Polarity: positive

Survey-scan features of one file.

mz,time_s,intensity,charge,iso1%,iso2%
595.593,919,4.4e1,-,-,-
640.586,919,3.8e1,-,-,-
659.645,919,3.0e1,-,-,-
570.484,919,2.9e1,-,-,-
688.668,919,2.8e1,-,-,-
508.270,919,1.4e1,-,-,-
554.552,920,6.9e1,-,-,-
115.966,920,4.9e1,-,-,-
523.500,920,4.6e1,-,-,-
674.643,920,4.1e1,-,-,-
658.625,920,3.9e1,-,-,-
492.456,920,3.6e1,-,-,-
146.982,920,3.4e1,-,-,-
652.670,920,3.4e1,-,-,-
569.579,920,2.6e1,-,-,-
684.639,920,2.6e1,-,-,-
530.462,920,2.5e1,-,-,-
686.651,920,2.5e1,-,-,-
100.957,920,2.4e1,-,-,-
183.961,920,1.9e1,-,-,-
655.584,920,1.3e1,-,-,-
518.465,920,4.4e1,-,-,-
628.574,920,4.3e1,-,-,-
605.574,920,3.3e1,-,-,-
545.502,920,1.5e1,-,-,-
508.478,921,7.2e1,-,-,-
547.509,921,4.1e1,-,-,-
313.262,921,3.0e1,-,-,-
478.437,921,2.9e1,-,-,-
651.651,921,2.6e1,-,-,-
452.422,921,2.2e1,-,-,-
696.630,921,1.5e1,-,-,-
243.881,921,5.4e1,1,26,-
607.593,921,4.4e1,-,-,-
637.637,921,3.7e1,-,-,-
581.580,921,3.6e1,-,-,-
617.590,921,3.0e1,-,-,-
103.957,921,1.9e1,-,-,-
744.735,921,1.3e1,-,-,-
306.899,921,1.3e1,-,-,-
591.576,922,3.8e1,-,-,-
544.477,922,3.8e1,-,-,-
542.557,922,2.4e1,-,-,-
490.432,922,2.1e1,-,-,-
700.644,922,1.8e1,-,-,-
113.968,922,1.8e1,-,-,-
185.993,922,1.7e1,-,-,-
656.599,922,3.0e1,-,-,-
465.257,922,3.0e1,-,-,-
188.978,922,1.3e1,-,-,-
111.278,922,1.2e1,-,-,-
535.504,923,3.5e1,-,-,-
670.619,923,3.4e1,1,64,-
642.592,923,3.1e1,-,-,-
569.583,923,2.7e1,-,-,-
515.362,923,2.2e1,-,-,-
301.146,923,1.9e1,-,-,-
112.115,923,1.1e1,-,-,-
156.994,923,1.0e1,-,-,-
614.547,923,3.8e1,-,-,-
686.661,923,3.2e1,-,-,-
694.720,923,2.1e1,-,-,-
648.632,924,6.0e1,-,-,-
507.262,924,6.0e1,-,-,-
575.524,924,4.3e1,-,-,-
138.978,924,3.7e1,-,-,-
658.617,924,3.6e1,-,-,-
468.454,924,2.4e1,-,-,-
744.716,924,1.9e1,-,-,-
137.966,924,1.9e1,-,-,-
113.520,924,1.3e1,-,-,-
549.517,924,5.2e1,-,-,-
662.649,924,4.8e1,-,-,-
492.450,924,3.6e1,-,-,-
716.701,924,2.6e1,-,-,-
542.458,924,2.0e1,-,-,-
485.485,924,1.9e1,-,-,-
701.686,924,1.8e1,-,-,-
472.476,924,1.4e1,-,-,-
514.538,925,2.3e1,-,-,-
537.524,925,5.6e1,-,-,-
652.669,925,4.7e1,-,-,-
611.624,925,3.0e1,-,-,-
528.551,925,2.8e1,-,-,-
495.483,925,1.8e1,-,-,-
440.410,925,1.4e1,-,-,-
512.511,926,6.5e1,1,49,-
532.477,926,6.4e1,-,-,-
413.282,926,3.0e1,-,-,-
338.346,926,2.6e1,-,-,-
183.965,926,1.5e1,-,-,-
102.085,926,1.3e1,-,-,-
498.493,926,5.9e1,1,43,-
546.495,926,5.8e1,-,-,-
644.607,926,5.2e1,-,-,-
600.539,926,4.3e1,-,-,-
619.605,926,3.2e1,-,-,-
527.238,926,3.1e1,-,-,-
668.626,926,2.9e1,-,-,-
640.665,926,2.5e1,-,-,-
456.445,926,2.1e1,-,-,-
125.975,926,1.6e1,-,-,-
660.635,927,6.0e1,-,-,-
579.562,927,5.2e1,-,-,-
591.562,927,5.1e1,-,-,-
633.617,927,3.5e1,-,-,-
470.474,927,3.1e1,-,-,-
506.256,927,2.8e1,-,-,-
100.955,927,1.8e1,-,-,-
729.694,927,1.5e1,-,-,-
634.629,927,6.9e1,-,-,-
520.483,927,6.8e1,1,54,-
482.468,927,4.9e1,-,-,-
607.585,927,4.5e1,-,-,-
466.427,927,2.8e1,-,-,-
158.968,927,2.6e1,-,-,-
369.298,927,2.4e1,-,-,-
245.879,927,2.3e1,-,-,-
641.572,927,1.5e1,-,-,-
185.985,927,1.1e1,-,-,-
605.573,928,5.0e1,-,-,-
523.500,928,4.3e1,-,-,-
511.493,928,3.5e1,-,-,-
689.690,928,2.4e1,-,-,-
453.779,928,2.4e1,-,-,-
694.707,928,2.2e1,-,-,-
493.452,928,2.1e1,-,-,-
454.430,928,1.8e1,-,-,-
383.272,929,5.2e1,-,-,-
532.489,929,5.0e1,-,-,-
625.632,929,4.0e1,-,-,-
597.602,929,3.9e1,-,-,-
670.625,929,3.4e1,-,-,-
113.964,929,1.8e1,-,-,-
726.686,929,1.7e1,-,-,-
124.965,929,1.6e1,-,-,-
149.944,929,1.2e1,-,-,-
496.484,929,6.7e1,-,-,-
494.470,929,6.3e1,-,-,-
115.966,929,4.6e1,-,-,-
583.594,929,3.6e1,-,-,-
702.676,929,3.4e1,-,-,-
706.711,929,2.2e1,-,-,-
224.990,929,1.2e1,-,-,-
241.886,929,1.0e1,-,-,-
610.615,930,6.5e1,-,-,-
563.526,930,5.4e1,-,-,-
507.272,930,5.1e1,-,-,-
555.559,930,4.4e1,-,-,-
656.610,930,3.8e1,-,-,-
117.960,930,2.5e1,-,-,-
481.457,930,2.0e1,-,-,-
672.644,930,3.5e1,-,-,-
490.433,930,2.1e1,-,-,-
472.478,930,1.4e1,-,-,-
616.577,931,6.3e1,-,-,-
553.546,931,5.8e1,-,-,-
635.627,931,4.0e1,-,-,-
675.653,931,2.5e1,-,-,-
457.319,931,2.2e1,-,-,-
697.648,931,1.7e1,-,-,-
311.254,931,1.4e1,-,-,-
688.669,931,4.1e1,-,-,-
547.490,931,3.2e1,-,-,-
101.008,931,2.9e1,-,-,-
694.692,931,2.8e1,-,-,-
478.434,931,2.6e1,-,-,-
732.702,931,1.8e1,-,-,-
101.965,931,1.6e1,-,-,-
560.509,932,7.2e1,-,-,-
223.992,932,5.2e1,-,-,-
607.603,932,4.8e1,-,-,-
101.507,932,3.2e1,-,-,-
103.957,932,2.7e1,-,-,-
224.985,932,1.2e1,-,-,-
624.630,932,6.0e1,-,-,-
674.642,932,4.9e1,-,-,-
518.462,932,3.7e1,-,-,-
284.909,932,2.4e1,-,-,-
693.707,932,2.1e1,-,-,-
306.896,932,1.8e1,-,-,-
650.651,933,6.6e1,-,-,-
553.551,933,5.8e1,-,-,-
579.562,933,5.7e1,-,-,-
623.620,933,4.3e1,-,-,-
678.672,933,3.8e1,-,-,-
509.485,933,3.4e1,-,-,-
670.615,933,2.9e1,-,-,-
718.708,933,2.2e1,-,-,-
421.326,933,1.9e1,-,-,-
487.360,933,1.4e1,-,-,-
662.646,933,6.7e1,-,-,-
498.498,933,5.4e1,-,-,-
482.462,933,5.0e1,-,-,-
558.495,933,4.3e1,-,-,-
544.484,933,3.7e1,-,-,-
645.608,933,3.2e1,-,-,-
468.460,933,3.1e1,-,-,-
528.537,933,2.7e1,-,-,-
245.883,933,2.4e1,-,-,-
456.458,933,2.3e1,-,-,-
447.249,933,1.6e1,-,-,-
507.276,934,5.6e1,-,-,-
621.602,934,4.3e1,-,-,-
603.565,934,4.3e1,-,-,-
525.523,934,3.7e1,-,-,-
704.700,934,3.6e1,-,-,-
442.437,934,1.9e1,-,-,-
715.673,934,1.6e1,-,-,-
664.670,934,6.4e1,-,-,-
551.536,934,5.8e1,-,-,-
635.631,934,4.5e1,-,-,-
633.617,934,3.9e1,-,-,-
535.498,934,3.8e1,-,-,-
615.564,934,3.7e1,-,-,-
675.663,934,3.3e1,-,-,-
629.580,934,2.6e1,-,-,-
613.540,934,2.1e1,-,-,-
504.440,934,2.1e1,-,-,-
454.435,934,2.1e1,-,-,-
722.710,934,1.9e1,-,-,-
178.989,934,1.4e1,-,-,-
575.520,935,4.2e1,-,-,-
627.579,935,2.8e1,-,-,-
114.018,935,2.3e1,-,-,-
696.632,935,2.0e1,-,-,-
492.446,935,3.3e1,-,-,-
565.545,936,5.7e1,-,-,-
600.556,936,5.3e1,-,-,-
631.597,936,3.3e1,-,-,-
708.735,936,1.4e1,-,-,-
162.905,936,1.2e1,-,-,-
593.580,936,6.1e1,-,-,-
614.550,936,5.4e1,-,-,-
666.671,936,4.5e1,-,-,-
649.647,936,4.3e1,-,-,-
663.653,936,3.2e1,-,-,-
100.960,936,1.9e1,-,-,-
734.739,936,1.4e1,-,-,-
571.607,936,1.1e1,-,-,-
586.523,937,5.0e1,-,-,-
482.466,937,4.5e1,-,-,-
642.594,937,4.3e1,-,-,-
569.577,937,3.9e1,-,-,-
243.887,937,3.7e1,-,-,-
684.642,937,2.7e1,-,-,-
655.608,937,2.2e1,-,-,-
456.449,937,2.2e1,-,-,-
325.268,937,1.1e1,-,-,-
384.340,937,6.0e1,-,-,-
672.630,937,4.8e1,-,-,-
673.620,937,2.2e1,-,-,-
464.425,937,1.4e1,-,-,-
105.954,937,1.4e1,-,-,-
664.659,938,6.8e1,-,-,-
539.527,938,5.9e1,-,-,-
339.339,938,5.8e1,-,-,-
563.538,938,5.4e1,-,-,-
494.463,938,5.2e1,-,-,-
640.596,938,3.9e1,-,-,-
732.736,938,2.0e1,-,-,-
452.408,938,1.7e1,-,-,-
245.874,938,1.4e1,-,-,-
700.666,938,4.0e1,-,-,-
182.959,939,6.7e1,-,-,-
621.610,939,5.1e1,-,-,-
589.549,939,4.6e1,-,-,-
572.519,939,4.6e1,-,-,-
706.706,939,3.5e1,1,67,-
587.529,939,3.3e1,-,-,-
444.454,939,1.2e1,-,-,-
610.615,939,7.1e1,-,-,-
660.640,939,6.7e1,-,-,-
581.566,939,5.9e1,-,-,-
605.580,939,5.8e1,-,-,-
575.542,939,4.8e1,-,-,-
694.691,939,4.3e1,-,-,-
518.461,939,3.9e1,-,-,-
702.686,939,3.2e1,-,-,-
547.497,939,2.8e1,-,-,-
497.479,939,2.7e1,-,-,-
185.114,939,1.1e1,-,-,-
511.502,940,4.8e1,-,-,-
603.556,940,4.6e1,-,-,-
561.513,940,4.3e1,-,-,-
645.613,940,3.4e1,-,-,-
165.991,940,2.5e1,-,-,-
701.672,940,2.2e1,-,-,-
661.430,940,1.3e1,-,-,-
506.248,940,1.3e1,-,-,-
556.576,940,3.8e1,-,-,-
527.532,940,3.8e1,-,-,-
509.491,940,3.5e1,-,-,-
718.721,940,2.9e1,-,-,-
627.527,940,1.4e1,-,-,-
650.656,941,7.1e1,1,63,-
339.344,941,7.1e1,-,-,-
496.490,941,6.8e1,-,-,-
593.584,941,6.4e1,-,-,-
676.667,941,6.1e1,-,-,-
609.612,941,5.2e1,-,-,-
664.670,941,5.1e1,-,-,-
642.587,941,4.8e1,1,54,-
558.505,941,4.6e1,1,55,-
656.598,941,4.0e1,-,-,-
597.617,941,3.8e1,-,-,-
146.980,941,3.5e1,-,-,-
587.520,941,3.3e1,-,-,-
470.463,941,3.2e1,-,-,-
617.419,941,2.0e1,-,-,-
454.426,941,2.0e1,-,-,-
770.723,941,1.9e1,-,-,-
646.623,941,7.2e1,-,-,-
532.484,941,5.3e1,-,-,-
635.629,941,4.8e1,-,-,-
704.692,941,3.4e1,-,-,-
468.457,941,3.2e1,-,-,-
546.504,942,5.9e1,-,-,-
598.618,942,4.7e1,-,-,-
500.513,942,2.8e1,-,-,-
679.700,942,2.5e1,-,-,-
306.887,942,2.3e1,-,-,-
442.434,942,1.4e1,-,-,-
575.396,942,1.4e1,-,-,-
284.908,942,1.3e1,-,-,-
539.535,942,5.2e1,-,-,-
619.593,942,5.1e1,-,-,-
663.655,942,4.2e1,-,-,-
542.557,942,3.6e1,-,-,-
533.484,942,3.0e1,-,-,-
613.531,942,2.4e1,-,-,-
742.699,942,2.2e1,-,-,-
383.281,942,1.9e1,-,-,-
429.404,942,1.5e1,-,-,-
100.958,942,1.5e1,-,-,-
709.616,942,1.3e1,-,-,-
614.557,943,6.3e1,-,-,-
644.604,943,6.2e1,-,-,-
484.472,943,4.4e1,-,-,-
518.471,943,4.2e1,-,-,-
612.628,943,3.5e1,-,-,-
101.011,943,2.4e1,-,-,-
162.902,943,1.1e1,-,-,-
628.578,943,6.1e1,-,-,-
658.624,943,5.4e1,-,-,-
631.584,943,5.0e1,-,-,-
464.420,943,1.8e1,-,-,-
620.452,943,1.1e1,-,-,-
512.507,944,6.6e1,-,-,-
581.578,944,6.3e1,-,-,-
525.516,944,4.6e1,-,-,-
714.687,944,3.1e1,-,-,-
551.532,944,6.1e1,-,-,-
617.567,944,4.3e1,-,-,-
615.554,944,3.7e1,-,-,-
223.986,944,3.3e1,-,-,-
129.989,944,1.5e1,-,-,-
185.112,944,1.0e1,-,-,-
520.482,945,6.7e1,1,48,-
621.608,945,5.6e1,-,-,-
541.552,945,4.6e1,-,-,-
511.506,945,3.9e1,-,-,-
138.979,945,2.3e1,-,-,-
490.435,945,2.0e1,-,-,-
505.452,945,1.7e1,-,-,-
670.620,945,4.3e1,-,-,-
688.664,945,4.1e1,-,-,-
597.610,945,3.8e1,-,-,-
625.643,945,3.6e1,-,-,-
140.959,945,1.4e1,-,-,-
672.635,946,4.8e1,-,-,-
480.446,946,4.1e1,-,-,-
504.450,946,2.6e1,-,-,-
483.472,946,2.2e1,-,-,-
593.574,946,6.2e1,-,-,-
684.627,946,4.4e1,-,-,-
704.703,946,3.8e1,-,-,-
561.516,946,3.7e1,-,-,-
584.609,946,3.3e1,-,-,-
100.011,946,3.2e1,-,-,-
668.596,946,2.6e1,-,-,-
720.724,946,2.5e1,-,-,-
479.436,946,1.1e1,-,-,-
141.975,947,5.8e1,-,-,-
539.530,947,5.1e1,-,-,-
686.656,947,4.6e1,-,-,-
572.507,947,4.5e1,-,-,-
182.961,947,4.5e1,-,-,-
575.517,947,4.2e1,-,-,-
661.639,947,4.1e1,-,-,-
158.964,947,3.5e1,-,-,-
673.631,947,2.9e1,-,-,-
470.466,947,2.8e1,-,-,-
527.234,947,1.5e1,-,-,-
283.216,947,1.0e1,-,-,-
512.514,947,6.7e1,1,45,-
623.621,947,4.9e1,-,-,-
659.629,947,2.7e1,-,-,-
486.502,947,2.6e1,-,-,-
472.485,947,2.5e1,-,-,-
